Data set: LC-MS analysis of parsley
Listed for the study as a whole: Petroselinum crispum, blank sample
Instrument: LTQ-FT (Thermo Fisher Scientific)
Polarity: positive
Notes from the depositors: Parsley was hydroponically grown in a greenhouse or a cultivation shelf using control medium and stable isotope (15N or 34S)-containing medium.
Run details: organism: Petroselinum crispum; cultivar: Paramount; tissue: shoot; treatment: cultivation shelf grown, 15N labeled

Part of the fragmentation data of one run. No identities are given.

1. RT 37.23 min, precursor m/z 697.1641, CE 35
[287.1101,100%]
[449.1072,65%]
[535.0877,22%]
[329.1443,8%]
[517.2406,6%]

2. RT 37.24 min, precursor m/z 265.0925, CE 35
[247.1024,100%]
[229.0859,17%]
[175.0608,6%]
[163.0288,5%]
[157.1590,4%]

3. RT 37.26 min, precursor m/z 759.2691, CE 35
[287.0681,100%]
[288.0711,74%]
[289.3346,8%]
[740.1678,5%]

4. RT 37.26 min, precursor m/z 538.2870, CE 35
[520.3294,100%]
[522.9720,30%]
[494.3190,29%]
[529.1140,16%]
[491.2894,15%]
[289.1173,15%]
[361.3634,13%]
[244.3027,12%]
[362.1124,12%]
[440.6604,12%]
[423.9937,11%]
[461.2287,11%]
[407.4813,10%]
[209.0891,10%]

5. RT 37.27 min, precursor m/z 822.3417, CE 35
[779.2150,100%]
[805.1547,72%]
[635.4146,34%]
[661.2576,30%]
[433.9894,27%]
[419.3639,25%]
[689.3459,24%]
[747.3481,21%]
[575.2547,17%]
[427.2775,15%]
[499.4009,14%]
[415.0526,12%]
[748.1294,12%]
[561.3843,12%]

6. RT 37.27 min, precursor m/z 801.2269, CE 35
[271.0598,100%]

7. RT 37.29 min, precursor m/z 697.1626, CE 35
[287.1029,100%]
[449.1024,60%]
[535.1492,21%]
[329.1638,7%]
[517.2452,6%]

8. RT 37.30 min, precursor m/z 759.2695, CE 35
[287.1665,100%]
[288.0811,89%]
[740.3575,8%]
[595.9446,8%]
[741.5508,6%]
[289.2351,6%]
[710.0847,5%]
[557.1265,5%]

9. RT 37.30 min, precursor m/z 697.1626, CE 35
[287.1325,100%]
[449.1163,67%]
[535.0797,25%]
[517.2217,8%]
[329.2469,7%]

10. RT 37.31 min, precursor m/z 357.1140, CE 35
[339.2194,100%]
[321.0753,23%]
[136.9961,6%]

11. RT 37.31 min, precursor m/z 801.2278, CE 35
[271.0506,100%]

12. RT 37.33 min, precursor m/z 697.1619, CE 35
[287.1523,100%]
[449.1155,67%]
[535.0746,25%]
[329.2046,7%]
[517.1633,7%]

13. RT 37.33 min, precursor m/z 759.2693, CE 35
[287.1645,100%]
[288.1633,67%]
[741.3653,8%]
[596.3303,4%]
[289.1121,4%]
[596.9518,4%]

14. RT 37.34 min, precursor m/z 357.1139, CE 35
[339.1219,100%]
[321.1202,18%]

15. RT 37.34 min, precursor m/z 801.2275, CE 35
[271.0662,100%]

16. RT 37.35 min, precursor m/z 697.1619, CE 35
[287.0746,100%]
[288.0561,71%]
[451.2015,65%]
[289.1388,50%]
[450.0990,37%]
[449.1003,34%]
[537.1158,29%]
[536.2520,12%]
[535.1740,8%]
[519.2475,8%]
[330.1299,6%]
[331.1478,5%]
[329.1661,4%]

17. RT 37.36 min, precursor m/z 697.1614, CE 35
[287.1598,100%]
[449.1287,67%]
[535.0640,25%]
[517.2207,7%]
[329.1932,6%]

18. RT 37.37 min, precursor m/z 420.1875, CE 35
[294.9365,100%]
[223.0168,47%]
[270.8615,26%]
[402.4082,25%]
[259.1187,21%]
[403.0404,12%]
[252.8994,8%]
[288.1209,7%]
[401.2351,7%]

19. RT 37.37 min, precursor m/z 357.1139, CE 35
[339.2740,100%]
[321.1776,19%]
[311.0731,8%]

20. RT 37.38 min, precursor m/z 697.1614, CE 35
[287.1214,100%]
[451.1659,74%]
[288.1520,66%]
[289.0945,57%]
[450.0879,32%]
[449.1300,32%]
[537.0779,28%]
[536.0975,11%]
[329.1967,7%]
[535.0973,7%]
[519.2731,6%]
[331.1650,5%]

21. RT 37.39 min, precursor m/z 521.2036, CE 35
[345.1315,100%]
[503.3089,86%]
[477.3173,18%]
[311.0765,17%]
[321.2550,13%]
[338.0495,13%]
[417.4789,12%]
[468.4972,12%]
[331.2710,11%]
[359.3918,11%]
[456.9733,11%]
[347.1535,10%]
[259.1096,7%]
[375.4147,7%]

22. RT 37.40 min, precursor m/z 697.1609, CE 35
[287.1369,100%]
[288.1423,64%]
[451.1198,64%]
[289.0987,51%]
[450.1428,32%]
[449.0934,30%]
[537.0966,26%]
[519.2407,15%]
[536.2943,13%]
[329.0989,9%]
[535.1404,6%]
[331.0974,6%]

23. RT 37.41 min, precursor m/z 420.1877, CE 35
[295.0894,100%]
[258.8823,61%]
[223.0368,52%]
[402.8636,43%]
[270.8872,19%]
[241.0080,19%]
[401.3189,15%]
[402.0566,10%]
[240.2847,8%]
[288.0579,4%]
[133.0014,4%]

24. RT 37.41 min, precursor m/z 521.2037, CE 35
[503.3565,100%]
[345.4107,49%]
[477.2375,47%]
[450.1987,39%]
[431.4653,37%]
[460.7595,31%]
[321.0254,28%]
[453.7507,28%]
[403.2462,27%]
[389.3264,26%]
[468.9036,26%]
[350.9271,26%]
[333.0834,22%]
[183.9781,21%]

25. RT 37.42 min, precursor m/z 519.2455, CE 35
[501.1851,100%]
[271.1478,69%]
[306.9901,48%]
[475.3417,38%]
[235.2341,37%]
[483.1867,32%]
[319.0600,30%]
[500.4053,24%]
[353.3068,18%]
[339.0055,18%]
[363.1572,18%]
[246.8127,18%]
[399.2864,15%]
[502.4151,14%]

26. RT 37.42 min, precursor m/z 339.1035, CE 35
[321.0798,100%]
[275.1459,6%]
[249.1487,4%]
[257.1722,4%]

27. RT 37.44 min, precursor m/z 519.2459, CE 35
[501.2156,100%]
[343.3071,40%]
[483.0525,36%]
[357.3848,29%]
[397.3549,28%]
[307.0435,25%]
[293.0980,23%]
[353.0081,22%]
[273.2885,21%]
[461.2399,19%]
[377.1005,17%]
[313.0959,16%]
[395.1735,15%]
[475.4084,14%]

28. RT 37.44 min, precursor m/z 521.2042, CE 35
[503.3652,100%]
[477.3679,66%]
[345.1211,27%]
[359.3181,22%]
[341.2642,19%]
[389.0714,16%]
[431.3602,16%]
[234.9913,15%]
[513.4534,12%]
[328.1400,10%]
[417.1859,9%]
[512.6133,9%]
[311.1520,9%]
[453.8862,9%]

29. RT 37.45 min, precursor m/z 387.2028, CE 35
[207.0188,100%]
[369.0080,89%]
[224.9150,36%]
[167.0694,16%]
[189.0967,10%]
[193.0618,10%]
[211.0489,9%]
[351.3387,8%]
[149.0267,8%]
[341.2406,8%]
[323.3154,5%]
[343.2564,5%]
[239.0610,4%]
[183.0226,4%]

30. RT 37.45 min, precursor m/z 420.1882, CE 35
[294.9975,100%]
[222.9501,42%]
[402.1287,34%]
[258.7909,28%]
[402.8853,14%]
[271.1634,11%]
[216.9698,9%]
[373.0545,6%]
[213.2478,6%]
[358.1613,6%]
[390.2012,6%]
[338.6642,5%]
[356.2085,5%]
[253.2766,4%]

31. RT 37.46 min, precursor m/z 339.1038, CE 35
[321.0773,100%]
[303.0754,6%]
[275.1069,6%]

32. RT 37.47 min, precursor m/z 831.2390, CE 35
[301.0960,100%]
[286.1842,8%]

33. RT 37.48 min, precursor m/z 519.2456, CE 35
[501.3737,100%]
[306.7836,42%]
[483.2677,20%]
[339.1629,20%]
[296.6836,19%]
[454.3766,19%]
[353.4056,17%]
[475.2678,17%]
[394.3163,13%]
[473.4161,13%]
[371.2411,13%]
[509.8528,12%]
[351.3231,12%]
[357.6830,10%]

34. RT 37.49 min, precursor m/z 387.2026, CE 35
[207.1116,100%]
[369.2629,45%]
[224.9963,29%]
[166.9743,12%]
[343.3451,9%]
[189.1604,8%]
[149.1031,6%]
[210.9167,5%]
[193.1072,4%]
[353.8742,4%]

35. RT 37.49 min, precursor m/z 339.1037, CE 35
[321.0444,100%]
[275.0872,6%]
[303.0970,6%]
[249.1186,4%]

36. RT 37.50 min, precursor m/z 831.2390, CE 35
[301.1228,100%]
[302.1925,10%]
[286.1289,9%]

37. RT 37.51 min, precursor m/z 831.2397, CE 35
[301.1010,100%]
[286.1782,9%]

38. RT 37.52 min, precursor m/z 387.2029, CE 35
[207.0665,100%]
[369.0398,56%]
[225.0170,32%]
[189.1317,11%]
[368.0792,6%]
[343.3054,5%]
[161.1577,5%]
[148.9847,5%]

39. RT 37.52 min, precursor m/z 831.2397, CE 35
[301.0993,100%]
[302.2015,10%]
[286.0811,9%]

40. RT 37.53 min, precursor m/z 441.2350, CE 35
[423.2385,100%]
[396.4721,56%]
[368.0035,33%]
[361.0948,17%]
[321.2571,15%]
[386.1721,15%]
[405.2570,15%]
[424.4337,13%]
[341.0947,12%]
[194.9161,11%]
[388.8588,11%]

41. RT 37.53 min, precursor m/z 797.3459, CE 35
[357.0123,100%]
[339.0541,99%]
[779.4227,84%]
[321.2791,77%]
[733.6409,63%]
[549.5228,41%]
[271.1977,39%]
[761.4159,28%]
[652.3366,28%]
[338.3434,26%]
[538.3635,25%]
[600.1949,25%]
[667.0728,23%]
[359.3956,23%]

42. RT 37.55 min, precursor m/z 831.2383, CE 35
[301.0988,100%]
[286.1111,9%]

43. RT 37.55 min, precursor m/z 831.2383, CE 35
[301.1265,100%]
[302.1083,9%]
[286.0939,9%]

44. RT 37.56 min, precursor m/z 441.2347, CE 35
[423.1848,100%]
[375.7119,36%]
[309.1087,23%]
[381.0323,19%]
[367.9339,18%]
[396.2332,15%]
[349.1683,13%]
[281.1829,13%]
[319.3397,11%]
[359.4456,11%]
[347.1193,9%]
[275.1832,9%]
[213.1212,7%]
[410.9123,7%]

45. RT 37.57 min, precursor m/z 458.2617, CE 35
[440.3321,100%]
[413.9112,69%]
[441.2695,53%]
[289.1908,34%]
[287.1525,26%]
[146.9779,23%]
[290.1638,21%]
[245.0769,19%]
[412.9488,14%]
[439.4187,13%]
[288.1886,11%]
[398.2096,11%]
[368.6891,10%]
[371.3870,10%]

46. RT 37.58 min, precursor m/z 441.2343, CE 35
[423.3249,100%]
[319.0927,61%]
[432.9902,20%]
[387.2316,18%]
[397.3135,16%]
[279.2976,16%]
[185.1616,15%]
[380.8656,14%]
[314.9363,13%]
[409.1082,12%]
[240.2952,10%]

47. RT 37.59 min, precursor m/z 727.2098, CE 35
[433.1549,100%]
[595.1484,86%]
[271.0736,50%]
[479.1381,49%]
[317.1503,48%]
[565.2586,17%]

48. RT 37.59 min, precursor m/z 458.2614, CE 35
[440.4659,100%]
[415.2668,90%]
[245.1130,54%]
[449.6864,49%]
[327.0595,43%]
[211.0579,31%]
[435.2270,24%]
[408.9312,23%]
[306.9206,22%]
[396.4695,22%]
[371.8864,22%]
[272.1313,22%]
[333.2669,19%]
[412.5070,15%]

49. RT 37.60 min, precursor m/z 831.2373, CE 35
[301.1390,100%]
[302.1006,66%]
[303.1412,13%]
[286.0866,10%]
[287.0865,6%]

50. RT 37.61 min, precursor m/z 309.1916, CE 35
[291.1602,100%]
[165.0374,65%]
[263.1565,39%]
[294.1351,29%]
[147.0274,28%]
[247.0838,27%]
[110.8908,23%]
[137.0137,20%]
[233.1752,17%]
[265.3258,17%]
[227.0048,13%]
[281.0167,13%]
[300.8335,10%]
[268.2347,9%]

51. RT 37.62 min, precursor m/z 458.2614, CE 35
[440.1036,100%]
[415.4121,41%]
[287.1139,31%]
[289.1958,30%]
[370.1667,24%]
[404.7547,21%]
[162.9179,17%]
[350.2545,14%]
[448.9189,14%]
[340.2856,14%]
[440.8790,14%]
[326.7887,14%]
[337.1840,11%]
[388.4282,11%]

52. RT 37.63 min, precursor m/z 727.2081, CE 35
[433.1648,100%]
[595.1229,90%]
[317.1049,70%]
[479.0861,69%]
[271.1019,49%]
[565.2128,23%]
[547.2087,4%]

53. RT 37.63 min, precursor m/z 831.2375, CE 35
[301.0616,100%]
[302.1305,71%]
[303.1945,12%]
[286.0800,10%]
[287.0702,5%]

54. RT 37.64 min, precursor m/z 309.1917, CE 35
[291.1198,100%]
[164.9631,47%]
[146.9165,29%]
[273.0359,17%]
[292.2597,13%]
[137.0868,9%]
[249.1130,8%]
[129.0130,7%]
[265.0817,7%]
[294.1060,6%]
[232.1417,6%]
[126.8871,5%]
[290.2646,5%]
[237.1232,4%]

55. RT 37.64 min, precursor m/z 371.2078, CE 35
[353.4178,100%]
[209.1375,85%]
[203.0344,59%]
[352.7811,55%]
[343.3266,27%]
[132.9659,20%]
[190.9892,14%]
[325.1577,14%]
[147.1211,14%]
[177.1733,13%]
[264.8603,11%]
[321.2948,10%]
[354.4044,8%]
[295.1548,7%]

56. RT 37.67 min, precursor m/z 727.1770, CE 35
[317.1328,100%]
[479.1202,92%]
[433.2242,61%]
[595.1358,51%]
[271.0995,33%]
[565.1332,25%]
[547.2305,7%]
[359.2035,5%]

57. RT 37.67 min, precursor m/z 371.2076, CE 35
[209.1402,100%]
[353.1469,57%]
[335.3708,19%]
[202.9642,19%]
[283.0735,17%]
[191.0664,16%]
[343.3282,15%]
[153.1181,14%]
[361.7966,12%]
[352.3812,12%]
[132.8232,11%]
[362.7047,11%]
[289.3097,9%]
[299.1675,9%]

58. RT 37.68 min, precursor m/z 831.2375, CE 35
[301.0965,100%]
[302.1013,72%]
[303.1151,13%]
[286.0055,9%]
[287.1283,6%]

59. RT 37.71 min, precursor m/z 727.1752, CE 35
[317.1489,100%]
[479.1453,82%]
[565.1020,21%]
[433.1642,16%]
[595.1509,12%]
[271.2053,8%]
[359.2671,7%]
[547.2529,7%]

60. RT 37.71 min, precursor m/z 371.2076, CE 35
[209.1418,100%]
[353.3183,59%]
[191.1646,26%]
[343.1940,16%]
[202.9601,12%]
[335.1719,9%]
[362.1730,9%]
[282.8747,7%]
[327.0338,7%]
[355.8904,6%]
[321.1188,6%]
[325.3463,6%]
[166.9532,5%]
[273.1707,5%]

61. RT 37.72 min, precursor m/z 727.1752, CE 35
[317.1556,100%]
[479.1263,84%]
[565.0865,25%]
[433.1956,11%]
[595.1846,8%]
[547.1624,8%]
[359.2484,7%]
[271.1494,5%]

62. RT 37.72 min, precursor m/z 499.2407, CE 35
[323.1426,100%]
[481.2403,58%]
[337.2026,46%]
[453.5285,25%]
[367.2458,21%]
[161.1123,16%]
[463.2405,15%]
[433.3027,15%]
[482.4759,15%]
[455.3546,13%]
[466.3108,12%]
[355.2319,11%]
[377.3652,10%]
[441.5381,9%]

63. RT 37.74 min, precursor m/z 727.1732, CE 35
[317.1548,100%]
[479.1073,71%]
[565.0832,19%]
[359.1562,7%]
[547.2278,6%]

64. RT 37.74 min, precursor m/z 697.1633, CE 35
[287.1031,100%]
[449.1036,59%]
[535.0966,21%]
[329.2287,7%]
[517.2332,7%]

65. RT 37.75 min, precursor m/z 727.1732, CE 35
[317.1802,100%]
[479.1081,81%]
[565.1218,24%]
[359.1945,8%]
[547.1720,8%]

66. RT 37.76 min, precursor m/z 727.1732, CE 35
[317.1197,100%]
[318.1452,76%]
[481.1702,71%]
[480.1215,64%]
[319.1581,48%]
[479.1055,42%]
[567.1269,25%]
[566.1382,20%]
[565.2672,10%]
[360.2294,9%]
[359.2048,8%]
[361.2639,6%]
[711.2426,5%]
[549.2111,5%]

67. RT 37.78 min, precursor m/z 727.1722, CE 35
[317.1577,100%]
[479.1259,76%]
[565.0799,23%]
[547.2411,8%]
[359.1802,8%]

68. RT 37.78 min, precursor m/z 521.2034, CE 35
[477.3190,100%]
[345.2429,75%]
[417.3054,63%]
[503.2881,51%]
[359.1949,24%]
[241.2844,11%]
[263.2581,11%]
[502.6840,11%]
[433.5325,11%]
[512.0814,10%]
[389.0977,9%]
[437.0182,9%]
[391.2958,8%]
[279.1039,8%]

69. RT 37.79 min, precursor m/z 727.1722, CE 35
[317.1429,100%]
[480.1158,96%]
[318.1552,89%]
[479.1229,45%]
[566.1141,34%]
[548.2432,10%]
[565.0637,9%]
[360.2776,8%]
[359.1332,6%]
[481.1655,4%]

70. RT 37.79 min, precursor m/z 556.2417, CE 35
[521.0807,100%]
[341.1801,69%]
[520.4189,33%]
[323.2696,21%]
[358.9901,20%]
[311.1880,18%]
[538.2493,16%]
[511.3096,10%]
[537.3502,10%]
[393.3821,9%]
[475.2111,7%]
[379.1801,6%]
[511.9839,5%]
[375.0822,5%]

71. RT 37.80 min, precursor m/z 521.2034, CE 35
[478.2512,100%]
[360.2111,90%]
[503.2487,85%]
[164.1149,52%]
[505.2751,46%]
[324.2430,42%]
[241.1510,42%]
[345.2569,40%]
[296.1579,34%]
[476.2532,34%]
[504.4713,34%]
[340.2607,32%]
[487.1629,30%]
[212.2721,30%]

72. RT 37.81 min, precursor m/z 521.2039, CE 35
[503.2722,100%]
[345.3501,59%]
[477.2177,50%]
[417.2282,31%]
[383.3917,16%]
[459.2958,15%]
[319.2853,14%]
[405.1525,12%]
[361.0107,11%]
[247.0262,11%]
[263.2086,11%]
[359.1326,11%]
[501.1804,9%]
[484.9721,9%]

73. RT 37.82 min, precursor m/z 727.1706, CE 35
[317.1010,100%]
[318.1147,87%]
[481.2122,85%]
[319.1433,61%]
[480.1269,51%]
[479.1298,42%]
[567.1472,29%]
[566.1321,14%]
[549.2238,12%]
[359.1948,8%]
[565.1280,7%]
[361.2181,7%]
[360.2269,5%]

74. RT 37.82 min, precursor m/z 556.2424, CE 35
[520.9368,100%]
[511.3650,44%]
[341.3440,31%]
[323.0715,29%]
[425.3992,17%]
[471.1025,16%]
[538.4161,15%]
[457.2023,13%]
[547.1401,12%]
[418.3151,12%]
[497.4483,11%]
[456.3473,10%]
[502.9404,9%]
[354.3898,9%]

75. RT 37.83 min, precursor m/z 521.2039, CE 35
[504.3497,100%]
[431.9633,61%]
[346.2711,43%]
[359.8339,41%]
[225.2866,37%]
[235.2888,28%]
[365.8207,25%]
[345.1550,24%]
[342.2506,22%]
[420.3816,22%]
[456.2618,20%]
[503.3972,19%]
[467.6905,18%]
[390.2873,18%]

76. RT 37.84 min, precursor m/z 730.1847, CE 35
[317.1556,100%]
[481.1293,98%]
[318.1323,76%]
[319.1702,69%]
[480.1104,50%]
[479.1346,42%]
[567.1490,39%]
[549.1775,14%]
[566.2850,14%]
[359.1678,8%]
[565.0533,8%]
[361.2719,7%]
[360.2509,6%]
[711.1765,4%]

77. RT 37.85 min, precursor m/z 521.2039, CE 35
[503.3984,100%]
[345.1985,91%]
[477.3655,77%]
[433.3392,36%]
[359.0053,34%]
[436.8316,25%]
[512.5095,25%]
[491.5143,22%]
[485.2233,21%]
[371.0741,19%]
[271.2366,17%]
[341.1171,17%]
[397.0435,17%]
[501.9243,16%]

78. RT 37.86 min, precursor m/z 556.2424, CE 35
[520.7941,100%]
[341.1678,47%]
[323.2396,17%]
[311.2637,15%]
[503.2551,13%]
[359.0179,12%]
[519.8807,11%]
[537.5336,8%]
[538.4109,8%]
[536.8056,6%]
[475.2520,5%]
[377.8025,4%]

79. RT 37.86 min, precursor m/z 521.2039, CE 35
[504.3669,100%]
[360.2048,80%]
[478.3299,72%]
[345.3005,52%]
[342.3453,52%]
[359.3019,48%]
[479.2018,39%]
[476.4794,37%]
[499.8421,36%]
[492.3452,35%]
[381.3953,35%]
[386.7973,31%]
[424.9277,30%]
[443.9464,28%]

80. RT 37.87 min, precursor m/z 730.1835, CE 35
[481.1352,100%]
[317.1161,100%]
[318.1583,72%]
[319.1431,71%]
[480.1358,51%]
[567.1281,40%]
[479.1016,39%]
[549.2552,13%]
[566.1233,11%]
[361.2529,7%]
[565.0609,7%]
[359.2607,7%]
[360.2113,6%]

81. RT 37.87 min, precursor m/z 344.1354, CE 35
[164.9860,100%]
[146.9244,11%]
[315.3650,9%]
[308.9901,7%]
[163.1130,5%]

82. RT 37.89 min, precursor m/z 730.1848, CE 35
[317.1213,100%]
[481.1019,94%]
[319.1391,77%]
[318.1397,74%]
[480.1078,49%]
[479.1451,44%]
[567.1038,38%]
[549.2409,13%]
[566.0922,11%]
[565.0284,7%]
[361.2170,7%]
[360.2065,7%]
[359.2133,6%]
[711.1176,5%]

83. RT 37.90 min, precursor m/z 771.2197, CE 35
[271.0816,100%]

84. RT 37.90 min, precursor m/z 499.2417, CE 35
[481.2351,100%]
[193.0637,46%]
[337.3728,22%]
[461.4163,22%]
[437.4921,16%]
[249.3055,14%]
[319.3856,13%]
[345.2872,11%]
[305.3122,10%]
[463.1246,10%]
[409.0165,9%]
[200.0628,8%]
[304.3261,8%]
[389.3881,7%]

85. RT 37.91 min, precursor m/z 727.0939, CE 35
[317.1619,100%]
[479.0798,68%]
[565.0922,18%]
[359.1863,8%]
[547.2059,7%]

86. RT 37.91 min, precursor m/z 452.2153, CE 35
[417.0577,100%]
[133.1048,39%]
[151.1115,28%]
[245.0197,28%]
[391.9613,26%]
[290.1718,25%]
[408.7844,23%]
[384.1736,22%]
[415.9323,22%]
[437.4525,20%]
[342.8600,20%]
[289.1801,19%]
[374.1832,19%]
[350.3701,17%]

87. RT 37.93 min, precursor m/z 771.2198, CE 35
[271.0674,100%]

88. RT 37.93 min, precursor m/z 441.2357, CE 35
[423.2459,100%]
[333.2180,77%]
[203.0488,75%]
[405.3502,63%]
[370.0994,44%]
[368.0580,44%]
[309.1531,37%]
[297.2794,28%]
[371.1836,24%]
[365.3598,21%]
[397.2800,20%]
[314.9319,19%]
[377.2568,15%]
[353.4262,14%]

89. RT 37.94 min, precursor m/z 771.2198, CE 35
[271.1068,100%]
[272.0838,11%]

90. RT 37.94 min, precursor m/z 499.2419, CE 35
[481.3247,100%]
[193.0513,26%]
[455.2728,22%]
[319.1936,19%]
[444.4945,11%]
[249.1339,10%]
[433.2440,9%]
[446.2637,7%]
[466.3903,7%]
[356.4265,7%]
[313.1021,7%]
[359.0327,6%]
[190.8632,6%]
[463.3813,6%]

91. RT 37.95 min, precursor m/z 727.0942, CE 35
[317.1530,100%]
[479.1285,71%]
[565.0794,19%]
[359.1902,8%]
[547.2247,7%]
